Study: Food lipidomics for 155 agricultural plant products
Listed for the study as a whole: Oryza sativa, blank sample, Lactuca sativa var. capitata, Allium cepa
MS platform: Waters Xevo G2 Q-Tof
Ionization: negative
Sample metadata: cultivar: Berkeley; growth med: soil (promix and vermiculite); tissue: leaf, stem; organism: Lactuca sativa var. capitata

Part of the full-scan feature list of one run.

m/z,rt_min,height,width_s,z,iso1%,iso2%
324.7157,12.73,2.5e2,3,-,-,-
793.4402,12.73,4.1e2,2,-,-,-
755.4259,12.73,2.4e2,2,-,-,-
219.8434,12.73,2.2e2,2,-,-,-
187.9398,12.73,2.1e2,2,-,-,-
799.4109,12.73,2.2e2,2,-,-,-
139.0085,12.73,1.8e2,3,-,-,-
694.4450,12.74,5.2e2,3,-,-,-
142.8802,12.74,4.9e2,3,-,-,-
791.4159,12.75,4.0e2,5,-,-,-
692.4381,12.75,2.0e2,2,-,-,-
174.9554,12.75,2.4e2,2,-,-,-
320.7250,12.75,2.3e2,2,-,-,-
124.0533,12.75,2.0e2,2,-,-,-
769.4243,12.75,4.7e2,2,-,-,-
793.4370,12.76,2.3e2,4,1,55,-
187.9361,12.76,2.5e2,2,-,-,-
197.8054,12.77,3.4e2,2,-,-,-
791.4224,12.77,3.3e2,1,-,-,-
136.0531,12.77,2.5e2,2,-,-,-
674.4798,12.77,1.7e2,2,-,-,-
221.8399,12.78,1.8e2,1,-,-,-
673.4806,12.78,5.6e2,2,-,-,-
106.0401,12.78,2.2e2,2,-,-,-
761.4506,12.78,2.0e2,2,-,-,-
160.8417,12.79,4.7e2,2,-,-,-
320.7161,12.79,3.4e2,1,-,-,-
231.9380,12.79,2.5e2,3,-,-,-
199.8061,12.79,2.0e2,3,-,-,-
696.4799,12.80,5.8e2,2,-,-,-
197.8084,12.80,2.9e2,3,-,-,-
139.0040,12.80,1.5e2,2,-,-,-
219.8452,12.80,3.3e2,2,-,-,-
791.4123,12.80,3.2e2,3,-,-,-
691.4362,12.81,3.4e2,2,-,-,-
134.8663,12.81,1.9e2,3,-,-,-
793.4230,12.81,4.4e2,2,-,-,-
106.0416,12.81,2.1e2,2,-,-,-
694.4479,12.82,5.4e2,2,-,-,-
813.3790,12.82,1.8e2,2,-,-,-
